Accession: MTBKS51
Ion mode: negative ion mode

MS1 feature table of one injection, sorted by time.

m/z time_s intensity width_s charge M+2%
168.838 543 6.1e0 7 - -
112.991 543 4.1e0 7 - -
151.924 545 5.1e0 5 - -
172.837 546 1.2e1 11 - -
510.035 546 8.3e0 4 - -
137.011 546 4.1e1 31 - -
162.843 546 1.6e1 4 - -
162.987 546 1.4e1 3 - -
163.856 546 9.1e0 5 - -
104.927 547 6.1e0 4 - -
236.108 548 3.0e1 10 - -
103.922 548 1.5e1 11 - -
134.991 548 1.0e1 5 - -
206.980 549 2.0e1 6 - -
134.894 549 1.9e1 13 - -
183.018 550 1.7e1 8 - -
162.846 550 1.6e1 4 - -
100.933 551 2.3e1 6 - -
405.270 551 8.1e0 5 - -
144.920 552 1.1e1 4 - -
159.869 552 9.8e0 2 - -
143.866 552 7.3e0 3 - -
118.995 552 7.1e0 4 - -
102.949 553 3.1e1 44 - -
531.100 553 2.3e1 3 - -
160.847 553 1.6e1 9 - -
206.976 553 1.4e1 7 - -
114.936 553 1.2e1 7 - -
145.927 553 1.2e1 4 - -
122.899 554 7.8e0 5 - -
103.921 554 1.4e1 11 - -
173.873 554 1.2e1 8 - -
112.987 555 1.0e1 2 - -
207.841 555 6.0e0 4 - -
151.882 555 5.1e0 7 - -
200.862 555 4.1e0 5 - -
101.942 556 8.1e0 6 - -
215.877 556 5.1e0 4 - -
162.841 556 2.0e1 9 - -
510.039 556 1.1e1 3 - -
145.931 557 1.8e1 4 - -
146.943 557 1.5e1 8 - -
118.932 557 1.0e1 11 - -
163.858 557 7.0e0 7 - -
265.151 557 6.1e0 4 - -
114.939 557 1.1e1 5 - -
125.938 558 1.1e1 3 - -
339.202 559 1.1e1 7 - -
100.936 559 2.6e1 12 - -
531.097 559 2.4e1 5 - -
170.841 559 1.5e1 7 - -
141.873 559 9.1e0 17 - -
129.871 559 7.7e0 3 - -
134.989 559 7.7e0 3 - -
125.876 560 3.9e1 49 - -
219.871 560 5.5e0 4 - -
118.927 561 9.3e0 2 - -
293.191 561 8.4e0 5 - -
146.946 562 1.0e1 4 - -
112.985 562 7.1e0 4 - -
143.864 563 9.1e0 12 - -
122.895 563 8.8e0 4 - -
528.098 563 7.1e0 4 - -
165.906 563 6.1e0 5 - -
145.927 563 1.1e1 3 - -
406.271 563 4.1e0 3 - -
100.932 564 3.0e1 10 - -
183.020 564 1.3e1 3 - -
199.858 564 1.1e1 7 - -
179.847 564 5.1e0 5 - -
206.980 565 1.4e1 11 - -
173.876 565 9.6e0 5 - -
127.872 565 2.6e1 25 - -
125.929 565 1.7e1 7 - -
118.995 566 9.5e0 5 - -
309.195 566 4.1e0 5 - -
145.934 567 1.3e1 7 - -
101.942 567 1.0e1 6 - -
174.829 567 7.1e0 3 - -
164.843 567 7.8e0 5 - -
241.821 567 2.0e0 4 - -
160.849 568 1.8e1 7 - -
170.832 568 1.4e1 4 - -
207.846 568 1.1e1 4 - -
145.931 568 1.6e1 6 - -
171.888 568 5.1e0 5 - -
229.018 568 4.1e0 5 - -
174.877 569 1.3e1 4 - -
154.941 569 6.1e0 3 - -
190.874 569 5.1e0 4 - -
828.491 569 3.0e0 5 - -
768.587 570 2.0e0 4 - -
141.870 571 1.0e1 4 - -
378.773 571 5.1e0 3 - -
197.810 571 1.6e1 3 - -
112.987 571 9.5e0 10 - -
129.879 571 3.0e0 4 - -
178.842 571 3.0e0 6 - -
183.018 572 1.2e1 8 - -
135.905 572 7.1e0 4 - -
